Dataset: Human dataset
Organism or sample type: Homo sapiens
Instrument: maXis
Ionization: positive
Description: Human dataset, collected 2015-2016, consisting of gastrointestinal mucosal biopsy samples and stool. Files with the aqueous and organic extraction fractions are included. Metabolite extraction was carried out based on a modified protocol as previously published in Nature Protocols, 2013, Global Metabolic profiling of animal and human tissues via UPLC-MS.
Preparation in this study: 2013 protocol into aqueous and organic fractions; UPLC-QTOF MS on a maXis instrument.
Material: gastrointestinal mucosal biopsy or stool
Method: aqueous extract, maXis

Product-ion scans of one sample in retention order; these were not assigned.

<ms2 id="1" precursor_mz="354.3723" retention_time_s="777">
<x>94.0683 104.0886 125.0028 148.0918 158.1544 179.0118 184.0714 193.0450 257.2735 264.2675 265.2639 284.2949 285.2950 354.3721</x>
<I>6 6 7 6 8 8 22 9 6 19 8 41 8 100</I>
</ms2>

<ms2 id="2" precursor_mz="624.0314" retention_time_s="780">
<x>475.9940 477.9877 540.0059 558.0154 622.0286</x>
<I>3 6 14 4 100</I>
</ms2>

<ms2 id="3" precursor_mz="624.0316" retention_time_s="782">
<x>393.9696 455.9844 477.9879 540.0046 558.0144 622.0286</x>
<I>4 3 6 13 4 100</I>
</ms2>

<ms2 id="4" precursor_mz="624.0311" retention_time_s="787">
<x>393.9695 475.9924 477.9893 540.0052 558.0130 622.0284</x>
<I>3 4 6 16 7 100</I>
</ms2>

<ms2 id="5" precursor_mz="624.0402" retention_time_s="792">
<x>393.9738 475.9977 477.9935 540.0125 558.0223 622.0369</x>
<I>3 3 6 14 5 100</I>
</ms2>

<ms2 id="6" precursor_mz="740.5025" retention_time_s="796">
<x>119.0820 133.0976 161.1265 164.0045 184.0682 203.1740 239.2316 313.2654 314.2683 330.2696 599.4868 600.4893 601.5005 602.5049</x>
<I>6 6 5 6 9 8 9 48 12 7 100 43 50 13</I>
</ms2>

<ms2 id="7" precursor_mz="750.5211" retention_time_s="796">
<x>184.0654 203.1753 279.2607 330.2720 359.2493 361.2638 362.2677 364.2487 385.2645 386.2661 387.2749 390.2663 609.5048 611.5228</x>
<I>25 18 19 19 24 100 85 28 48 25 35 31 22 17</I>
</ms2>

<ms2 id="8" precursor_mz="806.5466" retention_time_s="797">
<x>53.9511 56.9842 87.0754 146.9772 184.0678 185.0711 496.3285 599.4965 621.4709 622.4749 668.4634 746.4614 804.5208 806.5408</x>
<I>3 4 3 9 100 12 3 4 11 7 3 5 10 10</I>
</ms2>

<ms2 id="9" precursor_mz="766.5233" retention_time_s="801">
<x>105.0670 119.0843 121.0998 133.0993 135.1152 147.1162 203.1763 265.2474 330.2722 339.2835 340.2865 625.5067 626.5099 627.5145</x>
<I>5 4 4 8 4 4 8 10 8 40 11 100 37 15</I>
</ms2>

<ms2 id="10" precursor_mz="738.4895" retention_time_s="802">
<x>95.0854 109.1017 164.0051 203.1728 265.2480 313.2653 361.2706 575.5009 597.4777 599.4907 600.4874 601.5078 602.5113 738.4910</x>
<I>7 10 19 5 7 9 7 8 5 24 10 100 8 8</I>
</ms2>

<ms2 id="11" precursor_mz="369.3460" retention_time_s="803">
<x>93.0685 105.0672 107.0837 109.0987 119.0841 133.0989 135.1152 147.1143 149.1302 161.1308 175.1448 215.1734 221.2246 369.3462</x>
<I>17 35 26 23 32 35 28 100 21 72 50 22 18 55</I>
</ms2>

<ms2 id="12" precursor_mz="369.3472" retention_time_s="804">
<x>95.0836 105.0674 109.0993 121.0996 123.1166 133.0996 135.1158 147.1154 148.1157 149.1292 161.1321 175.1472 201.1631 369.3448</x>
<I>21 36 26 30 21 28 32 100 20 28 55 23 21 59</I>
</ms2>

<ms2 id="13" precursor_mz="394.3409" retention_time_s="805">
<x>106.0623 134.0942 135.0966 322.2469 323.2550 324.2587 394.3408</x>
<I>1 15 2 2 4 1 100</I>
</ms2>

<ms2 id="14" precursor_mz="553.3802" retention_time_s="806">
<x>263.1944 264.1990 264.2704 300.2862 312.1609 313.1751 313.2178 314.1790 314.2293 315.1774 369.1972 492.4692 551.3502 553.3792</x>
<I>12 5 5 5 7 100 4 23 4 14 5 5 5 44</I>
</ms2>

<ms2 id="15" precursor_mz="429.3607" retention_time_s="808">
<x>135.0750 137.0891 149.0933 163.1065 165.0861 166.0893 175.1083 177.0849 179.1011 191.1007 201.1230 219.1308 247.1631 429.3604</x>
<I>10 13 30 23 100 18 12 19 14 22 10 34 13 14</I>
</ms2>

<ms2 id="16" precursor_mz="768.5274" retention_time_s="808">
<x>119.0808 146.9769 164.0041 184.0666 203.1720 339.2845 341.2922 342.2988 361.2611 625.4976 626.5002 627.5157 628.5186 629.5242</x>
<I>19 11 15 83 10 11 46 12 12 46 34 100 48 13</I>
</ms2>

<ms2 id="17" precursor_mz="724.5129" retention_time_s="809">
<x>107.0833 117.0667 119.0831 203.1753 266.2761 269.2203 279.2618 280.2647 337.2643 361.2663 362.2685 364.2537 583.4945 585.5131</x>
<I>12 8 9 23 9 14 20 8 10 100 22 27 12 13</I>
</ms2>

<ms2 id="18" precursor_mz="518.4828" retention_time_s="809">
<x>107.0809 109.0979 144.0862 168.1031 181.0301 228.0639 250.2468 256.2495 262.2465 263.2513 264.2609 265.2590 280.2570 284.8947</x>
<I>6 6 5 6 5 6 10 5 100 42 13 5 11 6</I>
</ms2>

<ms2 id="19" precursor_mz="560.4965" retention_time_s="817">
<x>143.9737 173.0797 184.0755 262.2512 263.1981 265.2692 280.2575 283.2533 385.4653 439.3047 550.9449 558.4498 558.4942 560.4965</x>
<I>7 6 6 10 7 6 6 6 6 5 6 5 10 100</I>
</ms2>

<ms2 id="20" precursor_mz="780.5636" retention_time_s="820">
<x>146.9838 184.0759 185.0806 239.2398 575.5108 576.5164 597.4940 598.4989 599.4998 721.4882 721.5957 722.4935 723.5029 780.5635</x>
<I>61 100 4 4 20 8 45 19 5 34 4 13 5 49</I>
</ms2>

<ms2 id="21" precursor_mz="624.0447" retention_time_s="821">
<x>393.9766 476.0008 477.9970 540.0141 558.0242 622.0397</x>
<I>3 3 6 13 3 100</I>
</ms2>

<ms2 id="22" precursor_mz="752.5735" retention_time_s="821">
<x>95.0873 135.1204 184.0768 185.1369 201.1674 203.1847 307.3038 359.2627 361.2816 362.2835 389.3046 390.2811 392.3018 611.5518</x>
<I>14 17 74 17 17 17 19 20 100 62 17 15 21 26</I>
</ms2>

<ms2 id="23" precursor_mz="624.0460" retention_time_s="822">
<x>455.9963 476.0027 477.9997 540.0177 558.0289 622.0419</x>
<I>3 3 5 14 4 100</I>
</ms2>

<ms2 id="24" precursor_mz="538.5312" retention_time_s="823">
<x>252.2748 256.2690 264.2746 265.2778 266.2826 282.2852 283.2885</x>
<I>12 4 100 19 4 17 5</I>
</ms2>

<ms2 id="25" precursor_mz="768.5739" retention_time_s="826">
<x>146.9847 184.0780 203.1833 264.2460 341.3143 496.3552 597.4968 625.5188 627.5529 628.5541 629.5651 721.4893 722.4929 758.5810</x>
<I>25 100 7 8 28 6 13 8 35 17 8 8 7 14</I>
</ms2>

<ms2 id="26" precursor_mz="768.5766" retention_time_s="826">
<x>133.1018 146.9860 184.0776 267.2715 269.2282 341.3149 503.3460 627.5516 628.5554 629.5527 721.4987 722.4977 758.5964 759.6123</x>
<I>12 20 100 9 10 20 10 55 37 11 14 10 11 15</I>
</ms2>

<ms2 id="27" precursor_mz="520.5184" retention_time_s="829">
<x>252.2718 253.2789 264.2727 265.2767 282.2855 283.2877</x>
<I>12 3 100 23 16 4</I>
</ms2>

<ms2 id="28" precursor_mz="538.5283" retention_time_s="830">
<x>252.2728 264.2737 265.2763 282.2838 283.2868</x>
<I>11 100 21 14 4</I>
</ms2>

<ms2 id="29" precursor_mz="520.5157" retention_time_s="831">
<x>121.1030 247.2444 252.2709 253.2737 256.2719 264.2712 265.2754 282.2823 283.2867 520.5125</x>
<I>5 4 13 6 4 100 19 24 4 5</I>
</ms2>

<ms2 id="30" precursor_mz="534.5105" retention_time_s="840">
<x>132.1003 144.9262 177.1557 250.2408 252.2622 252.2888 254.7575 264.2606 265.2635 282.2680 292.2875 443.2328 531.2919 531.3758</x>
<I>8 10 8 9 29 11 9 100 16 17 10 10 9 12</I>
</ms2>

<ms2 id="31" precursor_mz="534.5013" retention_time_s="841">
<x>103.1233 149.1248 182.8895 233.0022 264.2563 282.2657 368.1131 471.3878 475.1975 478.3181 520.4946 531.3699 532.3772 532.4637</x>
<I>16 12 15 12 100 48 14 12 13 13 13 15 23 12</I>
</ms2>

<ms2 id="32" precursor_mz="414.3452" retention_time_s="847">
<x>50.0254 168.0329 181.0371 192.9959 212.9254 241.0095 276.1617 290.0874 324.3062 371.2712 391.3243 399.3188 412.2236 414.3436</x>
<I>8 8 10 8 8 8 9 10 9 8 11 12 10 100</I>
</ms2>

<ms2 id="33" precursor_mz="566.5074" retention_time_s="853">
<x>236.2176 237.2208 252.2520 253.2573 254.2247 264.2486 265.2518 281.2738 282.2585 283.2635 284.2684 292.2781 293.2747 550.5083</x>
<I>13 6 15 7 6 100 50 7 21 5 7 25 7 5</I>
</ms2>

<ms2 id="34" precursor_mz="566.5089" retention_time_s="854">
<x>174.0895 236.2181 252.2509 264.2488 265.2538 280.2820 282.2576 283.2610 292.2770 310.2873 548.4954 549.4971 563.3234 563.3820</x>
<I>5 14 20 100 23 6 27 10 26 5 7 13 6 5</I>
</ms2>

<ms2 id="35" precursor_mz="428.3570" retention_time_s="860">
<x>153.0784 179.1705 188.9957 233.9488 259.1108 268.1307 291.9922 309.1553 325.1290 367.0387 385.0260 394.0764 426.2643 428.3579</x>
<I>7 7 9 6 8 9 8 9 7 7 7 7 7 100</I>
</ms2>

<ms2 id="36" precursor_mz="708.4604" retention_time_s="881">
<x>439.1705 495.2283 495.3275 496.2324 497.2368 549.4251 551.0897 551.2880 552.2881 607.3455 608.3488 609.3572 663.4006 664.4080</x>
<I>29 100 10 14 12 11 10 63 17 88 20 17 50 50</I>
</ms2>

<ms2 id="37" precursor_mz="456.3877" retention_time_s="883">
<x>187.0007 197.1344 214.0457 238.9429 255.0442 349.1323 369.1856 381.7256 409.2976 411.0971 413.2237 454.3711 454.4220 456.3875</x>
<I>9 9 9 8 9 7 7 9 8 9 8 11 7 100</I>
</ms2>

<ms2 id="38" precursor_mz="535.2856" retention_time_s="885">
<x>136.0111 184.0604 271.1312 271.2250 308.9560 407.2491 409.1550 443.2417 447.2472 449.1366 474.3859 510.8150 533.3101 535.2859</x>
<I>10 10 11 11 11 10 9 11 10 9 9 9 29 100</I>
</ms2>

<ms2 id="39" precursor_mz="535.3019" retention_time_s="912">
<x>129.9823 133.0849 139.1114 272.2395 292.9225 396.2184 397.2241 403.2885 441.8006 531.3714 532.4396 533.3087 533.3786 535.2995</x>
<I>14 15 16 14 15 14 13 13 19 15 17 17 28 100</I>
</ms2>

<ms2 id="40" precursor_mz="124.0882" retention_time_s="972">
<x>95.0646 96.0673 96.8853 106.0639 107.0606 108.0662 109.0673 121.0880 122.0915 124.0872</x>
<I>9 9 8 16 15 16 6 6 9 100</I>
</ms2>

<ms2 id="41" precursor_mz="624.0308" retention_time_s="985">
<x>393.9686 415.9708 455.9854 477.9890 540.0044 558.0160 622.0289</x>
<I>3 3 3 6 14 4 100</I>
</ms2>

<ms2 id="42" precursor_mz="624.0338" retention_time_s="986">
<x>477.9880 540.0046 558.0146 622.0289</x>
<I>5 11 4 100</I>
</ms2>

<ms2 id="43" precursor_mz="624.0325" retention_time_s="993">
<x>477.9879 540.0040 558.0144 622.0284</x>
<I>4 12 3 100</I>
</ms2>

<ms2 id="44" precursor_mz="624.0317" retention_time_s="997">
<x>477.9881 540.0044 558.0148 622.0285</x>
<I>5 10 3 100</I>
</ms2>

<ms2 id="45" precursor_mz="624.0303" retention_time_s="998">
<x>393.9692 477.9871 540.0041 558.0146 622.0286</x>
<I>4 5 12 4 100</I>
</ms2>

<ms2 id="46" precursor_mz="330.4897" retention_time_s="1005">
<x>172.8611 190.8716 200.8682 201.8622 202.8733 208.8825 210.8898 220.8816 226.8915 236.8751 237.9118 246.8602 254.8871 264.8716</x>
<I>80 99 41 25 53 88 21 31 100 31 28 37 35 32</I>
</ms2>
